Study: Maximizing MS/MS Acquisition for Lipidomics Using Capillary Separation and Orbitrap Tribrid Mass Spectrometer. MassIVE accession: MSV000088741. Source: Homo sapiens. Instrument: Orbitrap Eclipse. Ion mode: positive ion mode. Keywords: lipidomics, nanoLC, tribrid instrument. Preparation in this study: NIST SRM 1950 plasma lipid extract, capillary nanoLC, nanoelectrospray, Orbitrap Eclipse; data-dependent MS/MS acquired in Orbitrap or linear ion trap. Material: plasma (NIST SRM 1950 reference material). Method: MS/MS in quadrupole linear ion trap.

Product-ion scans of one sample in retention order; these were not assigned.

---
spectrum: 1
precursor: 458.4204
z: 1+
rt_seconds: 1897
productMz: [71.0720,74.1031,88.0550,102.1400,109.0820,127.1151,133.0601,152.9790,165.1690,181.0570,185.0810,199.0740,203.1070,357.9820,359.2501,387.2800,402.1711,458.4230]
intensity: [12,6,11,5,14,100,7,13,10,30,14,23,50,9,6,7,5,59]

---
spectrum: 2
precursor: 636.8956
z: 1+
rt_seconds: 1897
productMz: [338.1811,339.2081,357.8290,359.0110,400.4451,401.8760,429.9131,470.8790,471.7711,485.9340,497.6580,512.7380,513.0650,513.7340,514.1080,556.1830,582.3280,602.4930]
intensity: [62,60,36,36,37,84,64,51,100,59,40,32,33,37,65,39,62,51]

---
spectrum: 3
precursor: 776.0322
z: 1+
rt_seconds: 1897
productMz: [184.0181,185.1111,315.3451,316.1830,356.7701,384.7701,426.8670,468.8270,472.8621,483.9330,510.9720,514.7761,515.7401,542.8181,578.8860,591.9510,605.9170,716.0370]
intensity: [100,12,32,44,23,37,41,54,12,28,75,35,17,36,34,20,30,50]

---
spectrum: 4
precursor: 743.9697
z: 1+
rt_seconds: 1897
productMz: [183.9801,356.7750,412.7041,426.6870,427.8541,429.1230,454.7400,469.0840,469.7171,470.1861,496.7331,511.8190,526.0630,538.9450,579.0670,620.8750,621.2291,702.0190]
intensity: [100,9,30,11,32,11,29,10,42,9,49,82,19,66,15,39,17,11]

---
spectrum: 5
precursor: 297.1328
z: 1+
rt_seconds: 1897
productMz: [54.9840,56.9810,69.0250,71.0161,72.9820,81.0571,83.0780,91.0331,96.9860,121.1460,132.9830,139.0920,224.9970,226.0841,226.9410,228.9270,280.9880,283.0251]
intensity: [29,39,30,17,23,20,20,19,22,16,13,13,44,20,100,17,20,30]

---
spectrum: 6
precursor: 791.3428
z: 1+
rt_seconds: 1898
productMz: [86.0330,146.8150,184.1861,185.0240,186.0890,252.2090,264.2890,282.2920,314.3340,314.8150,315.3160,493.4220,603.5411,612.5930,614.6160,651.4730,733.5341,775.2991]
intensity: [4,2,100,6,3,2,12,1,10,1,14,4,3,4,2,3,4,4]

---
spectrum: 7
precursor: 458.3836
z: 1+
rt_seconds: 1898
productMz: [56.9110,69.0121,71.0680,88.0970,127.1310,139.0990,153.0361,181.0040,185.1411,199.0511,202.0090,203.1300,308.3190,311.1430,315.1541,367.2570,402.3180,440.4061]
intensity: [10,5,9,14,100,5,4,54,9,21,9,33,66,13,6,5,14,5]

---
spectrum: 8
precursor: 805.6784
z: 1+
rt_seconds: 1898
productMz: [86.0591,124.9730,146.9261,184.1010,185.1100,186.1650,187.0280,313.2000,552.4390,600.5580,608.4391,621.4030,621.7340,622.5340,664.5681,745.4811,746.5300,805.6871]
intensity: [13,2,16,100,35,21,6,3,3,8,3,5,6,87,3,3,36,33]

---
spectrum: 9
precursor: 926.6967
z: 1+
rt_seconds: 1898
productMz: [81.0540,83.1090,95.0451,109.1060,111.1320,124.9800,146.8911,183.9501,305.9041,391.3960,721.6720,743.3621,743.6970,744.2961,867.2040,867.6550,868.7701,890.2831]
intensity: [3,6,3,3,2,2,25,2,2,3,19,3,50,2,4,100,2,2]

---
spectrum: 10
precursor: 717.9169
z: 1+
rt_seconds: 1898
productMz: [184.0480,356.7561,358.6680,386.9250,401.7710,428.4841,428.8150,470.7720,471.0840,485.8250,495.8871,512.7900,523.8411,544.9921,565.6950,566.1330,580.9771,607.9211]
intensity: [100,13,10,17,18,11,18,18,9,10,12,33,13,15,9,13,19,18]

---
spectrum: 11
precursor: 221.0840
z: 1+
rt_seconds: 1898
productMz: [55.0231,56.9480,69.0451,73.0490,75.0150,88.9980,91.0120,93.1270,95.0570,107.0321,109.0701,121.0380,135.1240,148.9930,163.0150,177.0600,205.2120,209.0510]
intensity: [3,7,3,16,6,3,13,7,4,3,3,4,3,100,3,7,3,5]

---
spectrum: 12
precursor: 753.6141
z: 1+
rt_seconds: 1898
productMz: [86.0851,87.0710,125.0090,184.1570,185.0611,186.0791,570.5660]
intensity: [4,1,1,100,27,11,7]

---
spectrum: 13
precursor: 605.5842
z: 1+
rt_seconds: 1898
productMz: [67.0181,68.9401,71.0671,83.0511,85.0840,95.0800,111.1460,121.0600,123.0700,139.0230,225.2150,264.3030,265.3061,272.2910,299.2321,299.7220,346.3830,570.6290]
intensity: [3,5,4,7,5,4,3,5,3,3,4,10,9,3,95,3,100,90]

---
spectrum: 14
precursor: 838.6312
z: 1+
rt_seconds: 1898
productMz: [86.0920,124.9830,146.9960,184.0650,185.0390,186.0871,633.6100,654.5880,655.7310,779.6450]
intensity: [6,2,1,100,5,2,1,2,15,13]

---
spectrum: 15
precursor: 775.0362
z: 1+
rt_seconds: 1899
productMz: [86.0771,184.0570,185.0110,314.3250,315.3020,355.7070,383.7560,425.8280,440.7120,467.8961,482.8900,509.8661,513.9930,541.8800,577.9641,590.9330,605.0780,715.0140]
intensity: [5,64,5,55,100,4,8,9,6,10,5,13,4,10,11,4,11,10]

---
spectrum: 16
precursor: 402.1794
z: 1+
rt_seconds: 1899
productMz: [72.9280,90.9880,99.0270,100.0030,148.9240,167.0260,185.1711,221.1020,222.0970,224.9570,225.9821,227.0820,239.1160,240.1301,295.0760,296.1501,300.0670,314.1030]
intensity: [13,10,100,42,18,14,10,26,41,71,60,12,34,43,16,47,23,12]

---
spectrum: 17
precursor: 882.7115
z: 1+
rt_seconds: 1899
productMz: [86.1111,87.0370,104.1050,124.9370,184.0760,185.0710,186.1091,187.1400,306.0760,307.0670,765.6971]
intensity: [5,3,2,1,100,42,31,8,3,1,2]

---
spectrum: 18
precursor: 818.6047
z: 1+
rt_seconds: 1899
productMz: [104.1370,124.9630,146.9430,184.0421,185.0660,186.0110,187.0701,613.6490,635.6331,759.5601]
intensity: [1,1,1,100,12,6,1,1,7,11]

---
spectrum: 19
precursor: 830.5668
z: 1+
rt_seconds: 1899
productMz: [104.0650,124.9250,146.9510,184.0640,185.0880,186.0070,570.6130,625.6141,647.5460,771.4641]
intensity: [1,2,6,100,15,8,1,3,26,12]

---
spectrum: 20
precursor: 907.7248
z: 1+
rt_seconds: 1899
productMz: [86.0840,104.1011,125.0370,184.0910,185.1230,186.1951,187.0730,206.0081,305.9040,547.3201,630.5790,907.7310]
intensity: [7,1,3,100,27,19,1,1,2,1,2,8]

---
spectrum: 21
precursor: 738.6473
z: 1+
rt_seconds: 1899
productMz: [81.0971,86.0420,95.1271,97.0930,121.1481,183.9971,185.0900,186.1940,263.1981,313.0610,453.3490,467.3630,495.3120,535.8450,565.5080,599.5780,681.4550,722.4921]
intensity: [3,4,3,3,2,100,26,7,2,3,4,15,2,5,5,15,8,4]

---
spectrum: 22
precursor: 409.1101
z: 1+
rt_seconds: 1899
productMz: [56.9570,69.0350,70.9580,81.0080,83.0611,94.9690,97.0000,109.0641,110.9810,133.0751,135.0920,228.9371,271.0750,288.9611,352.8520,356.8670,380.9430,391.3891]
intensity: [9,14,9,18,16,10,15,9,11,11,14,100,72,9,10,10,13,23]

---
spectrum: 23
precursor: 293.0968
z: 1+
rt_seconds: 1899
productMz: [57.0260,58.9641,69.0391,71.0060,80.9351,85.0330,95.0991,101.0940,104.9820,121.0990,123.0390,149.0630,181.1620,191.1780,193.1350,196.9930,236.9670,275.0951]
intensity: [17,10,6,7,6,7,11,92,6,7,100,36,6,6,6,18,6,7]

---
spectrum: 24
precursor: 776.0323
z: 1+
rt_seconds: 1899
productMz: [184.1390,386.7070,427.9961,428.8951,443.8320,470.7040,471.1490,512.9580,516.7450,525.9111,528.7690,544.9540,545.4700,580.9260,593.8340,595.3181,608.1080,717.9261]
intensity: [62,47,23,31,21,26,16,100,35,13,17,42,12,66,19,18,23,41]

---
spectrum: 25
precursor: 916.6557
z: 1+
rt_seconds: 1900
productMz: [104.0370,147.0020,162.9660,164.9370,184.1170,203.9320,297.9971,299.0440,356.3910,379.4120,573.4510,574.6250,631.4111,633.5060,634.3790,733.5400,857.5850,858.0060]
intensity: [5,5,25,3,36,3,3,4,3,4,3,3,3,4,6,24,100,13]

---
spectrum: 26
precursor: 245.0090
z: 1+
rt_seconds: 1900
productMz: [54.9990,55.9321,57.0240,69.0131,80.9990,83.0480,84.1180,95.0390,99.0390,105.0590,114.9570,131.1271,145.0520,160.9070,162.9930,171.1150,215.0251,216.8981]
intensity: [70,19,19,16,21,57,78,18,71,21,22,17,48,33,100,17,19,59]

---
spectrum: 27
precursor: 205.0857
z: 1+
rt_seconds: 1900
productMz: [54.9310,57.0200,121.1600,132.8600,134.9110,136.0081,146.0540,147.1010,148.9471,149.8761,160.0311,161.0220,164.0050,164.8570,165.1700,170.9540,177.9930,188.0770]
intensity: [25,28,17,25,26,22,27,20,70,100,29,18,20,31,19,20,32,38]

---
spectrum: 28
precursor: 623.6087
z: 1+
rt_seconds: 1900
productMz: [72.9541,149.0911,167.0901,221.0741,225.0660,226.9760,238.9980,281.1510,295.1050,298.9321,310.3290,313.1111,325.3930,329.1780,338.9420,339.3890,369.0510,606.6151]
intensity: [6,18,18,41,61,6,57,7,44,22,69,7,5,9,7,100,19,14]

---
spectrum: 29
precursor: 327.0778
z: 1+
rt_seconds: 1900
productMz: [56.9370,71.0330,85.0331,98.9790,109.1070,153.0201,153.9921,198.1090,221.0580,224.9211,226.9970,227.9761,233.0150,234.0121,239.0500,258.2420,282.2480,285.9691]
intensity: [11,8,6,27,8,5,6,6,79,31,5,5,7,6,100,6,7,4]

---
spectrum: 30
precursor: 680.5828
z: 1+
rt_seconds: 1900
productMz: [135.1191,184.0570,381.2610,383.2661,407.3040,409.3010,439.2120,495.3441,550.9750,551.3920,552.0081,575.5830,606.9791,607.4100,662.3510,662.6591,663.5281,664.0731]
intensity: [3,6,12,10,21,5,4,75,3,87,4,17,7,100,3,4,51,3]

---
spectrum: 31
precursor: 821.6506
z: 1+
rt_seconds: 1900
productMz: [86.1100,104.0791,124.9750,146.9570,184.0831,185.1180,186.1110,638.6771,639.4391,762.5881,762.9830]
intensity: [8,1,2,1,100,13,2,29,1,19,2]

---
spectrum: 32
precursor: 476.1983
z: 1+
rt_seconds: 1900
productMz: [95.0710,142.0291,148.8980,150.9241,167.0250,202.0230,222.1550,226.1121,226.8700,239.1351,239.9711,241.0970,296.1750,298.0770,300.1630,300.9170,301.9631,372.1081]
intensity: [15,100,15,28,17,20,19,30,16,20,19,24,19,25,24,15,33,38]

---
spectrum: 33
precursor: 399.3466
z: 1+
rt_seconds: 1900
productMz: [57.0130,71.0470,88.1161,101.0341,102.1261,111.0560,129.0831,147.0701,199.1640,221.0660,239.2700,249.2121,267.0851,277.0171,277.3290,295.1040,358.7430,372.6880]
intensity: [56,45,67,49,25,46,31,28,47,19,18,100,70,29,39,23,27,56]

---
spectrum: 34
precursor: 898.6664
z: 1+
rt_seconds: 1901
productMz: [85.9980,125.0111,146.8640,147.1751,184.0541,203.1531,284.2271,308.0960,321.0540,559.7560,631.5150,672.9430,693.8000,715.6650,716.2950,801.4360,839.6460,854.9710]
intensity: [18,16,40,14,30,6,6,6,6,6,10,5,8,42,6,5,100,6]

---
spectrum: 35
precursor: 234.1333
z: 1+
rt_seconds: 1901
productMz: [54.9330,56.9590,71.0540,83.0150,84.9460,89.0540,98.9510,101.1200,107.1241,111.0410,129.1370,147.0720,155.0240,173.0640,188.0140,199.0350,216.1051,217.1490]
intensity: [14,9,8,13,4,11,5,15,7,49,7,12,67,100,4,6,8,93]

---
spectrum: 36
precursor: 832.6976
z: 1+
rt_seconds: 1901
productMz: [71.0310,86.0900,104.0020,125.0090,146.9400,184.0170,185.0741,186.0760,341.3361,350.1970,385.3110,448.3300,627.5940,649.5460,773.5681]
intensity: [1,10,1,3,8,100,7,2,3,1,5,2,5,40,16]

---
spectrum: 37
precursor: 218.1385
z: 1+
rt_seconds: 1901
productMz: [44.9321,45.9290,54.9740,55.9710,69.9660,82.9110,83.9900,100.0611,101.0240,111.0970,112.0320,130.0591,155.0350,156.0510,159.8730,172.9820,174.0090,176.0251]
intensity: [23,5,17,5,7,10,13,100,11,44,38,9,21,55,7,10,31,5]

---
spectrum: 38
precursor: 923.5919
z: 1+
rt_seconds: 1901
productMz: [146.8870,183.8871,206.0480,246.9550,288.7831,290.0221,303.9341,306.0031,324.0670,622.3931,638.5851,746.5460,762.7530,764.6080,805.8790,821.7621,828.4520,905.7290]
intensity: [4,4,7,2,2,2,2,100,2,2,3,19,2,2,3,4,2,2]

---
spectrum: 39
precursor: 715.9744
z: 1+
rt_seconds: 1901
productMz: [356.9940,384.7930,398.7820,399.6891,426.8260,440.9470,441.8650,468.3900,468.8670,483.7910,495.7520,510.9020,514.8290,542.9871,564.8840,578.8930,591.9760,606.0201]
intensity: [11,71,13,23,93,11,27,15,58,14,11,100,24,35,21,43,14,26]

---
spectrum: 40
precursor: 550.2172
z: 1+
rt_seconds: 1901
productMz: [221.0140,222.0021,223.1001,224.0750,225.0261,227.1180,239.0190,240.0801,240.8950,241.9470,298.2470,356.6950,384.9910,426.7841,440.8960,468.8630,497.3140,510.9310]
intensity: [20,20,20,11,14,19,17,34,18,12,14,53,80,100,13,59,24,18]

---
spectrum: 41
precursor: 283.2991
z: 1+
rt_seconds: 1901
productMz: [55.0031,56.9561,69.0230,71.0450,83.0461,85.0380,88.0810,95.0771,109.0970,121.1291,142.0551,265.2800]
intensity: [13,3,2,2,2,1,37,1,1,1,100,1]

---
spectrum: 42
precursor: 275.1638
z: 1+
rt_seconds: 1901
productMz: [56.9850,80.9950,89.0350,95.0730,105.0730,107.0950,109.1420,111.0920,121.1250,123.0770,133.1071,135.0270,147.0041,149.0000,159.0430,175.0931,197.1810,257.1700]
intensity: [32,12,16,29,100,18,14,12,16,43,15,14,16,16,11,10,55,37]

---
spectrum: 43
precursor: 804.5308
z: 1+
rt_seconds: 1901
productMz: [125.0151,184.1660,185.0710,186.0690,187.0600,621.5630,745.5311]
intensity: [2,100,39,24,3,5,2]

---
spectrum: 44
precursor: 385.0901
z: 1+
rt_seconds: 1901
productMz: [73.0031,91.0230,99.0431,102.0980,123.0741,149.0430,159.9521,167.0260,221.0580,225.0641,227.0560,239.1550,243.8951,295.0510,299.1440,313.2071,335.2621,356.7451]
intensity: [13,11,20,7,5,17,6,18,38,100,17,50,3,12,25,5,3,68]

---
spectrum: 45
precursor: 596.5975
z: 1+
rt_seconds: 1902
productMz: [59.9930,82.9820,95.0761,109.0280,167.0771,237.8850,238.1971,256.2860,266.1390,274.0851,284.2601,311.3280,312.1241,340.3160,543.4741,560.5610,578.2730,578.7111]
intensity: [1,2,4,2,1,3,5,19,2,5,6,2,2,12,1,5,6,100]

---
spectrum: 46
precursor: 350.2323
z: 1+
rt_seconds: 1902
productMz: [70.9721,74.0090,83.0671,99.0000,104.9370,109.1481,123.1401,133.0121,143.0900,161.1360,164.0890,171.0720,206.1370,251.9571,252.2760,294.2480,332.1270,333.2371]
intensity: [21,27,16,41,21,19,16,45,23,17,25,100,25,40,30,52,18,17]

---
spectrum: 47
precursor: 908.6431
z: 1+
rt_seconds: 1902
productMz: [147.0281,183.9940,185.0010,186.0800,187.0030,188.0270,264.0100,305.8291,477.2201,514.3860,564.3300,574.2850,624.4550,640.7060,764.5090,764.8280,799.3450,823.6260]
intensity: [3,100,32,14,5,3,4,8,3,3,4,4,11,82,37,26,4,47]

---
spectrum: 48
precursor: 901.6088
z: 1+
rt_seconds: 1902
productMz: [83.0960,85.0810,86.1210,95.0940,97.0711,98.1160,146.9200,184.0580,266.9840,283.9490,695.7610,696.6910,717.6760,718.7470,788.4581,841.6770,842.6560]
intensity: [4,2,14,2,6,1,16,4,1,5,1,16,9,59,1,7,100]

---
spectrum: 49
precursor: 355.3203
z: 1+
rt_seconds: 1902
productMz: [57.0571,71.0420,73.0750,85.0050,91.0021,95.0240,109.0670,123.1011,147.0130,149.0260,151.1580,239.0241,249.2990,267.1730,268.9780,277.2700,285.0280,337.1440]
intensity: [33,6,67,5,66,8,7,8,5,5,5,4,17,14,21,15,100,5]

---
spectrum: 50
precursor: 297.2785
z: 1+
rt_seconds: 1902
productMz: [54.9040,57.0031,68.9760,71.0061,73.0450,81.0771,83.0500,91.0951,97.0400,108.9370,111.0770,121.0900,133.0351,225.0090,225.9960,227.0700,282.7780,283.1420]
intensity: [35,35,21,17,24,20,15,27,21,13,18,17,15,39,14,100,15,15]

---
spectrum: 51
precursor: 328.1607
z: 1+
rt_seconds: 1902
productMz: [57.0460,70.9930,73.0951,91.1170,97.0551,99.0190,154.0390,164.0690,176.9930,221.0650,225.0141,227.0381,229.0610,232.9071,234.0591,238.9931,251.0731,267.8971]
intensity: [10,4,10,6,3,21,4,3,4,61,32,4,4,4,5,100,4,4]

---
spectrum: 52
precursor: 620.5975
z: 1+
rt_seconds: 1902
productMz: [104.1000,259.0651,262.2541,264.2800,280.2830,356.7360,413.0490,427.6840,454.8640,469.5200,472.8320,496.8280,511.4860,511.9360,526.0690,538.9800,561.3670,602.6450]
intensity: [19,19,58,39,22,19,27,49,49,19,17,52,17,56,18,51,80,100]

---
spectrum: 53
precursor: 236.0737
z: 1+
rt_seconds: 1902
productMz: [56.9740,57.9561,58.8981,76.9810,95.1040,102.0641,104.0540,104.9681,107.0681,109.1301,121.0370,133.1060,135.1381,141.0220,176.1610,178.8981,180.0841,219.0810]
intensity: [38,13,5,11,47,3,10,9,4,3,3,5,4,60,3,4,31,100]

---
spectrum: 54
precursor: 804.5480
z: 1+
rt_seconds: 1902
productMz: [71.0100,87.1020,125.0061,146.9660,184.0681,185.1190,186.0641,187.0060,187.9780,600.6650,621.6180,622.5640,746.6000]
intensity: [1,3,2,2,100,48,46,9,1,1,2,12,5]

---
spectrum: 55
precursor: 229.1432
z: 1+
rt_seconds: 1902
productMz: [54.9440,56.9050,68.9991,72.8920,83.0010,88.0780,95.0390,97.0541,99.0960,100.1200,100.9880,104.9870,108.0861,111.1280,114.0371,115.0981,122.9890,150.9670]
intensity: [15,5,27,4,7,12,10,4,3,100,3,5,10,4,14,13,5,13]

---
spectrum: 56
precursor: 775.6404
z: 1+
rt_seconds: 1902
productMz: [86.0790,104.1080,125.0181,146.9250,184.0331,185.0430,186.0970,315.3260,316.3591,385.2821,571.5831,592.5441,593.5801,652.6530,716.6291,717.6130]
intensity: [5,1,2,6,100,4,1,2,1,1,5,1,11,7,1,5]

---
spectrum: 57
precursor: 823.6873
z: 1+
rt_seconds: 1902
productMz: [86.1070,146.9890,184.0800,278.3320,601.6730,619.6981,640.7531,641.6870,764.7390,765.6760]
intensity: [9,7,12,1,3,2,13,100,5,72]

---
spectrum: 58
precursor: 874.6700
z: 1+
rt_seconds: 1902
productMz: [86.1220,98.8821,104.0700,110.9621,125.0440,184.0480,314.2550,464.2860,502.4850,575.4800,576.2130,577.5180,669.7530,691.4810,691.8300,797.3410,807.7420,815.5580]
intensity: [10,2,5,2,3,100,9,5,2,1,3,1,2,3,2,1,2,9]

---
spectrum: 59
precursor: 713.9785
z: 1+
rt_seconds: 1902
productMz: [354.7940,382.6730,398.7170,424.7920,439.8150,440.4201,466.5320,466.9600,470.7390,481.7930,508.9480,512.9120,513.7720,525.1490,540.9380,577.0080,589.9280,604.0291]
intensity: [31,100,39,90,38,13,25,60,14,27,69,41,15,15,29,73,14,21]

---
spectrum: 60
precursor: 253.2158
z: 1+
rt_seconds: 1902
productMz: [55.0110,57.0400,58.9410,69.0870,71.0460,81.1031,83.0200,85.0321,95.1020,96.9940,99.0050,121.0990,123.0530,137.1140,141.0681,179.0640,197.1761,228.9150]
intensity: [22,79,16,33,26,26,31,35,37,29,100,26,30,15,52,39,67,20]

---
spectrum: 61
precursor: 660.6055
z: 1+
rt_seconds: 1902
productMz: [86.0520,184.1270,278.3021,296.3030,339.3240,354.6620,410.4780,410.9080,425.7431,453.0161,467.8510,481.8040,494.8960,509.8560,536.7271,537.0620,618.8350,642.6750]
intensity: [17,100,61,11,11,8,8,23,16,19,17,8,29,32,28,27,41,8]

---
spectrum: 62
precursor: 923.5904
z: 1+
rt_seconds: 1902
productMz: [85.9381,104.1160,146.9170,184.1520,205.9411,305.9500,306.7480,307.0590,354.9980,402.3971,449.4570,639.6040,719.7430,746.5571,747.6220,805.7370,829.7250,865.5100]
intensity: [6,25,8,9,6,100,21,20,5,4,5,5,4,7,8,4,4,9]

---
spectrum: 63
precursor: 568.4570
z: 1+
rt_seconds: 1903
productMz: [102.1021,104.0990,123.1150,184.0160,265.1880,311.2440,324.2780,368.1110,368.4330,381.1750,385.1480,426.7540,497.2771,505.8231,509.0920,515.2950,550.4020,568.4520]
intensity: [8,12,21,21,3,14,5,40,92,5,3,3,8,4,4,5,10,100]

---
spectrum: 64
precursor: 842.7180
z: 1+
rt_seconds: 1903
productMz: [83.0070,86.0480,97.1081,112.1360,124.9851,146.9731,184.0410,184.9321,186.0030,659.7050,696.8010,717.6140,718.6431,783.5840]
intensity: [2,5,3,1,2,8,100,7,3,2,3,1,14,7]

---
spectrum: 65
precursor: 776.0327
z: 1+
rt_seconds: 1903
productMz: [86.0940,122.8720,184.1470,184.8901,185.2030,186.1871,221.0500,388.0791,430.2430,471.9051,482.8391,485.7670,513.7720,545.7510,546.0600,556.0380,581.6580,613.8590]
intensity: [12,10,100,7,35,12,8,12,7,8,9,11,12,7,7,9,7,22]

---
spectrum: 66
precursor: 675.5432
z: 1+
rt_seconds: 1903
productMz: [125.0330,184.0580,185.1330,356.7220,357.0710,384.8080,398.7390,399.7610,400.7291,401.4731,427.1351,441.7040,468.9600,483.8610,510.8850,525.8561,552.9990,585.1050]
intensity: [3,100,20,6,6,14,4,8,4,4,4,12,11,3,17,7,22,4]

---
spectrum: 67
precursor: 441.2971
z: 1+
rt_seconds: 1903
productMz: [56.9450,81.0181,94.9510,97.0871,99.1050,109.0360,127.0040,134.9711,152.9990,159.0681,180.9030,199.0161,265.3190,328.1340,329.1310,352.1721,381.2560,385.1970]
intensity: [7,5,5,3,100,6,3,4,5,16,8,3,5,4,3,41,17,10]

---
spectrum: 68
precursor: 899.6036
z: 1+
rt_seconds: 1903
productMz: [86.1040,104.0690,184.0621,281.7640,282.1471,283.9980,324.9600,493.3060,512.1531,571.1830,598.4001,634.5811,716.6180,804.3310,840.7521,863.5920,863.9280,881.5981]
intensity: [30,30,100,11,6,51,5,5,9,8,6,15,7,5,10,6,5,37]

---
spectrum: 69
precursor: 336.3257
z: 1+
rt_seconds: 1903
productMz: [56.9631,66.9841,70.9590,81.0080,89.0810,93.1060,98.9110,100.0141,109.1081,123.1320,136.1340,149.0600,149.9360,151.0711,180.0141,300.8980,319.1841,319.6700]
intensity: [74,20,29,46,30,53,30,31,41,27,22,100,48,62,20,20,51,37]

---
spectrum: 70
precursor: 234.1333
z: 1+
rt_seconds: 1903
productMz: [56.9991,68.9731,81.0371,95.1230,101.0900,105.0910,109.1460,111.0670,121.1570,122.9900,134.9090,147.0711,149.0430,174.0401,175.1120,179.0780,217.0931,218.0011]
intensity: [100,3,3,5,5,3,3,3,3,8,3,2,3,4,4,100,4,3]

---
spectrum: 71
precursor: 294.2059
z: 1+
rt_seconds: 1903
productMz: [56.9150,101.0770,123.1151,137.0270,156.9660,161.0860,164.9921,175.2150,179.0780,181.9341,203.0790,219.0860,221.1131,224.1551,238.0240,249.1841,276.0531,277.1890]
intensity: [26,7,5,6,10,34,16,7,6,5,32,4,100,4,4,4,6,7]

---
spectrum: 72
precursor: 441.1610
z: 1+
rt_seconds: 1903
productMz: [71.0490,81.0370,83.0280,95.1060,99.0070,152.9220,158.9541,181.0060,201.9790,265.2631,327.8380,341.3281,352.0960,356.8620,381.2650,385.0370,385.3800,398.8421]
intensity: [3,3,5,3,100,4,14,6,3,9,4,5,31,6,9,3,3,5]

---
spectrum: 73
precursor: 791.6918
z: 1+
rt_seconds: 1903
productMz: [86.1090,87.0640,103.9870,124.9570,162.9260,184.0611,184.9931,186.0450,186.9220,314.3600,606.6410,667.4301,732.5850,774.3410]
intensity: [6,2,1,2,1,100,19,15,1,16,1,1,4,4]

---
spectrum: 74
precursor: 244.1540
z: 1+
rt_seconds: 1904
productMz: [55.0001,57.0470,69.0120,72.9230,83.0900,87.0620,112.0951,114.0360,129.9280,131.9561,159.9110,170.0830,184.0260,187.8260,197.9080,214.0210,215.9491,226.1010]
intensity: [75,3,4,21,100,2,9,3,4,4,19,2,2,3,2,4,16,3]
